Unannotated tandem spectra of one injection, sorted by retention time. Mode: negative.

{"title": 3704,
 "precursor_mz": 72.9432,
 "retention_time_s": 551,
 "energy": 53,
 "mz": [64.1976, 68.0349, 69.4718, 72.9434],
 "intensity": [843, 736, 988, 1000]}

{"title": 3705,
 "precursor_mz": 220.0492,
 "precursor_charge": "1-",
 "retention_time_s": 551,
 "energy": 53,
 "mz": [53.0075, 53.7161, 56.6459, 67.6585, 74.1589, 98.2444, 118.8928, 184.8778],
 "intensity": [652, 760, 817, 756, 705, 826, 772, 1000]}

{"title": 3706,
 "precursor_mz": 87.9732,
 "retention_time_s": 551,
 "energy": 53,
 "mz": [66.1157],
 "intensity": [1000]}

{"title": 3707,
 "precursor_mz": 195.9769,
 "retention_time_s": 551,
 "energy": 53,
 "mz": [70.9464, 72.9435, 160.8434],
 "intensity": [58, 84, 1000]}

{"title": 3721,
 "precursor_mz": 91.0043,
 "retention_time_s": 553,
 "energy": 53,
 "mz": [51.0890, 74.4189, 78.7510, 83.3417, 85.5861],
 "intensity": [688, 769, 749, 873, 1000]}

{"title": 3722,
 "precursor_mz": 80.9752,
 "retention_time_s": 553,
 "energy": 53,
 "mz": [50.3198, 50.8319, 51.0084, 53.3848, 57.2945],
 "intensity": [848, 863, 1000, 883, 931]}

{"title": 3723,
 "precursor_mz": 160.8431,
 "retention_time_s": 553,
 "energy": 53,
 "mz": [114.0526, 126.1556, 160.8435],
 "intensity": [9, 9, 1000]}

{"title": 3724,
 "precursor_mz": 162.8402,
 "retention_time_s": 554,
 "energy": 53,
 "mz": [81.0646, 91.9924, 92.9229, 162.8405],
 "intensity": [9, 13, 9, 1000]}

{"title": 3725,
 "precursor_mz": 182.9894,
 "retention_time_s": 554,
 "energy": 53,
 "mz": [68.9958, 112.9871],
 "intensity": [1000, 234]}

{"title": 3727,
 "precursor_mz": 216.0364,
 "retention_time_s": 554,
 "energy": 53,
 "mz": [63.0505, 80.0026, 80.0079, 91.9889, 100.9424, 108.9994],
 "intensity": [691, 790, 825, 1000, 925, 869]}

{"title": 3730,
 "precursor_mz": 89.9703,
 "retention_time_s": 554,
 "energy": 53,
 "mz": [64.0923, 66.9763, 73.0276],
 "intensity": [930, 985, 1000]}

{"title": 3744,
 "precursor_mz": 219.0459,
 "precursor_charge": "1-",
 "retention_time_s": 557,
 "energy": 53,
 "mz": [68.9959, 91.9905, 112.9869, 182.9894],
 "intensity": [1000, 32, 295, 56]}

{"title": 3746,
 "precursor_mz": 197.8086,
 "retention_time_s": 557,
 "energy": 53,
 "mz": [61.0391, 72.9436, 91.9916, 160.8436, 162.8403, 197.8090],
 "intensity": [46, 44, 117, 373, 1000, 400]}

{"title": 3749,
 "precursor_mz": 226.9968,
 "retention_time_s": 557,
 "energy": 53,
 "mz": [59.0137, 60.0774, 71.0140, 72.9934, 91.9922, 111.0100, 112.9894, 119.9240, 125.9422, 181.0730],
 "intensity": [761, 306, 1000, 478, 452, 464, 999, 256, 272, 353]}

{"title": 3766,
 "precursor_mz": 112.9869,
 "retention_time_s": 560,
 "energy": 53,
 "mz": [68.9959, 82.9615, 112.9869],
 "intensity": [1000, 80, 35]}

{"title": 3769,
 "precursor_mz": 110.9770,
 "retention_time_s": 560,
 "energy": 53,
 "mz": [79.9579, 80.9656],
 "intensity": [31, 1000]}

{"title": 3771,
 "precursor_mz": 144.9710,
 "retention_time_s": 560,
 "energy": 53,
 "mz": [53.2279, 71.1519, 72.9434, 74.2224, 84.6919, 93.4467, 97.4354],
 "intensity": [634, 756, 1000, 864, 662, 850, 787]}

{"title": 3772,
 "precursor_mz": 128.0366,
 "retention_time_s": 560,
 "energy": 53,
 "mz": [57.8486, 63.7160, 63.7406, 65.5235, 76.7717, 119.1297, 128.0367],
 "intensity": [130, 146, 132, 135, 137, 134, 1000]}

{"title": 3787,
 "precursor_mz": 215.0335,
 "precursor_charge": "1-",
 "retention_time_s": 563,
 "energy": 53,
 "mz": [56.0186, 90.8728, 91.9903, 92.0624, 106.9523, 149.0394, 215.0332],
 "intensity": [279, 302, 546, 307, 362, 300, 1000]}

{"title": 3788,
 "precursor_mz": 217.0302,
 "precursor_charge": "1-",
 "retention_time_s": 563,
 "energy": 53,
 "mz": [91.9896, 112.9338, 132.1704, 194.2363, 217.0312],
 "intensity": [328, 258, 262, 278, 1000]}

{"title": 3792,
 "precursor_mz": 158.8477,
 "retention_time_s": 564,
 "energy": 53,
 "mz": [57.1719, 62.2943, 67.0195, 89.7116, 103.7391, 158.8478],
 "intensity": [48, 53, 47, 61, 57, 1000]}

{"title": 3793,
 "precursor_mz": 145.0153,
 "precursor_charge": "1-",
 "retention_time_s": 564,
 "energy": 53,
 "mz": [54.7431, 60.2489, 62.0992, 66.4634, 75.5640, 85.0462, 91.9909, 101.0252, 109.4074],
 "intensity": [317, 287, 366, 295, 354, 353, 1000, 829, 343]}

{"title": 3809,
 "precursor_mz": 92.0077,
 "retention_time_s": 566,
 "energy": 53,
 "mz": [50.6583, 52.8308, 67.3549, 68.9361, 73.5571],
 "intensity": [724, 740, 728, 898, 1000]}

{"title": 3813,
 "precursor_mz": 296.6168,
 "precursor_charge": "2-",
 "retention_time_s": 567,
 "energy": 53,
 "mz": [52.1568, 54.6483, 55.9621, 59.7142, 79.9578, 80.9657, 91.9893, 96.9611, 118.0080, 124.0087, 137.5944, 187.7916, 261.2380, 275.4999, 296.6182, 329.2472, 357.1673, 453.5743, 496.2756, 513.4326],
 "intensity": [29, 32, 36, 36, 704, 45, 65, 1000, 41, 46, 39, 37, 39, 40, 53, 42, 41, 45, 152, 40]}

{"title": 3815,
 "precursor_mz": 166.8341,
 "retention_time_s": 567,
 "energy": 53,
 "mz": [68.9961, 89.0554, 116.1451, 166.8344],
 "intensity": [306, 103, 109, 1000]}

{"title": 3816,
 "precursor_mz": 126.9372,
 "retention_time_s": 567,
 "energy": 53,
 "mz": [61.4135, 82.9466, 84.6150],
 "intensity": [112, 1000, 87]}

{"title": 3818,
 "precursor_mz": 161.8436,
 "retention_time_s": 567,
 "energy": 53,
 "mz": [53.5366, 54.4487, 71.5361, 86.6515, 91.9904, 95.9332, 126.5592, 161.8434],
 "intensity": [206, 176, 209, 242, 312, 226, 254, 1000]}

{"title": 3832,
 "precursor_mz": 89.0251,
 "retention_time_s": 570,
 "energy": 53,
 "mz": [71.0139, 87.0020, 87.0089, 89.0250],
 "intensity": [41, 18, 24, 1000]}

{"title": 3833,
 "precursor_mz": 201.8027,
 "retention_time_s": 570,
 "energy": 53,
 "mz": [59.8889, 91.9921, 107.0669, 107.9136, 164.8373, 166.8352, 201.8038],
 "intensity": [227, 490, 295, 290, 1000, 367, 353]}

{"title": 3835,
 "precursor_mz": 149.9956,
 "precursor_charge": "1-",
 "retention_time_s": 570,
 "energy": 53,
 "mz": [57.3279, 75.1268, 83.6839, 91.9913, 96.3974, 97.3276, 104.1976, 106.0059, 107.2122, 107.6384, 149.9957],
 "intensity": [314, 328, 432, 724, 447, 380, 378, 583, 384, 420, 1000]}

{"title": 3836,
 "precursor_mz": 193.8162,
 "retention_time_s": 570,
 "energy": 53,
 "mz": [59.7131, 73.6441, 82.6263, 91.9885, 91.9931, 93.2871, 103.2048, 116.5728, 158.8477],
 "intensity": [317, 437, 337, 452, 425, 419, 354, 358, 1000]}

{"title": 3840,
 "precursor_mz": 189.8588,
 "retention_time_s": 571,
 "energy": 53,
 "mz": [61.9883, 90.9913, 91.9937, 143.8664, 161.8774],
 "intensity": [1000, 78, 76, 596, 388]}

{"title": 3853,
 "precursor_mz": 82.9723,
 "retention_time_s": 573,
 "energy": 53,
 "mz": [63.5848, 66.9591],
 "intensity": [131, 1000]}

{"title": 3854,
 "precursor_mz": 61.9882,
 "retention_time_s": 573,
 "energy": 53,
 "mz": [61.9884],
 "intensity": [1000]}

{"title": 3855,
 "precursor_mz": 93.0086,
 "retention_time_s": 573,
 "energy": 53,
 "mz": [56.0122, 60.0087, 93.0107],
 "intensity": [461, 399, 1000]}

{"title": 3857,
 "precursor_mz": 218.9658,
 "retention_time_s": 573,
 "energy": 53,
 "mz": [62.9376, 68.9958, 84.9527, 91.9901, 112.9869, 154.9484, 157.9546, 172.9588],
 "intensity": [40, 1000, 46, 151, 296, 323, 57, 58]}

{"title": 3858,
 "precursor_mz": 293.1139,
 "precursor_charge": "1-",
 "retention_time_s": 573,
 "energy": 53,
 "mz": [70.9462, 74.9104, 91.9933, 103.0966, 116.9012, 147.0460, 164.0734, 275.1044, 293.1159],
 "intensity": [265, 261, 1000, 279, 357, 353, 419, 398, 878]}

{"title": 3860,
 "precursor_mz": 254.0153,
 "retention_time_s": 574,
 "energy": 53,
 "mz": [61.9883, 85.0145, 91.9924, 113.0704, 166.9390, 197.2544, 205.9648],
 "intensity": [1000, 20, 25, 20, 21, 24, 26]}

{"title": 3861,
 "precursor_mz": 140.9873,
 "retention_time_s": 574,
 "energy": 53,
 "mz": [52.4532, 61.3289, 89.2601, 91.9915, 136.8356],
 "intensity": [700, 766, 957, 969, 1000]}

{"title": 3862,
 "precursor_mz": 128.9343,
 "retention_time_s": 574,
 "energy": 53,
 "mz": [78.8146, 84.9437, 86.2229, 90.6756, 96.0612, 96.4122],
 "intensity": [160, 1000, 170, 185, 164, 191]}

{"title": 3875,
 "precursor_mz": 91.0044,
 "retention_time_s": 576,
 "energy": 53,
 "mz": [55.5095, 56.4418, 56.7427, 71.3691, 86.2038],
 "intensity": [836, 878, 898, 824, 1000]}

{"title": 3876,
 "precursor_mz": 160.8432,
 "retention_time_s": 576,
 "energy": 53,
 "mz": [91.9917, 160.8434],
 "intensity": [16, 1000]}

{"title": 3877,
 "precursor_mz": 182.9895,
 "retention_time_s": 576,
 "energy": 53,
 "mz": [68.9958, 112.9869],
 "intensity": [1000, 296]}

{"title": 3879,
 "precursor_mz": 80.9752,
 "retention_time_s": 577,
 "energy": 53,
 "mz": [51.8806, 59.7616, 60.2821, 68.3371, 69.4874],
 "intensity": [866, 1000, 897, 891, 925]}

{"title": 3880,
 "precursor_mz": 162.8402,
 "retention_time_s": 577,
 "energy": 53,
 "mz": [57.0840, 67.4017, 91.9918, 162.8405],
 "intensity": [10, 10, 14, 1000]}

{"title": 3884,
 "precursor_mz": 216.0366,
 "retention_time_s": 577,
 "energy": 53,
 "mz": [50.4791, 53.9118, 87.6328, 89.2205, 91.9910, 146.8006, 157.4414, 199.1216],
 "intensity": [501, 536, 544, 529, 1000, 619, 577, 593]}

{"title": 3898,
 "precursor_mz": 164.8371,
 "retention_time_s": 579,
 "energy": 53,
 "mz": [65.9134, 91.9899, 152.9676, 164.8374],
 "intensity": [37, 70, 41, 1000]}

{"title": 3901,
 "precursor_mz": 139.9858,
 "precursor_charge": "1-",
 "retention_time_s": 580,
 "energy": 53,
 "mz": [91.9894, 91.9943, 93.1055, 95.9356, 121.8660, 139.9859],
 "intensity": [133, 115, 58, 1000, 55, 355]}

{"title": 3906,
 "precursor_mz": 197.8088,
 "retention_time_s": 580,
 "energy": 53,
 "mz": [73.9631, 91.9907, 131.0903, 158.9668, 160.8433, 162.8405, 197.8079],
 "intensity": [378, 514, 302, 416, 813, 1000, 452]}

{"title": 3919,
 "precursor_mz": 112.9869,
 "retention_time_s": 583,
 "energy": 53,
 "mz": [68.9959, 112.9871],
 "intensity": [1000, 35]}

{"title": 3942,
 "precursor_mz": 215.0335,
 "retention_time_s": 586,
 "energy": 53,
 "mz": [51.9359, 61.9881, 91.9946, 215.0343],
 "intensity": [602, 901, 978, 1000]}

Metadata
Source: Mus musculus
Acquired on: Thermo Q Exactive Orbitrap
Preparation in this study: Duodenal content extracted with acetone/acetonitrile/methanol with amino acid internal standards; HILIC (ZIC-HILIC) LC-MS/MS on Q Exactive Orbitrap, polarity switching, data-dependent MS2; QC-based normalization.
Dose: 3 µg per mouse
Material: duodenum intestinal content
Treatment: intracerebroventricular leptin
Time: 4 h after injection
Sample: sample source: Intestinal content
Title: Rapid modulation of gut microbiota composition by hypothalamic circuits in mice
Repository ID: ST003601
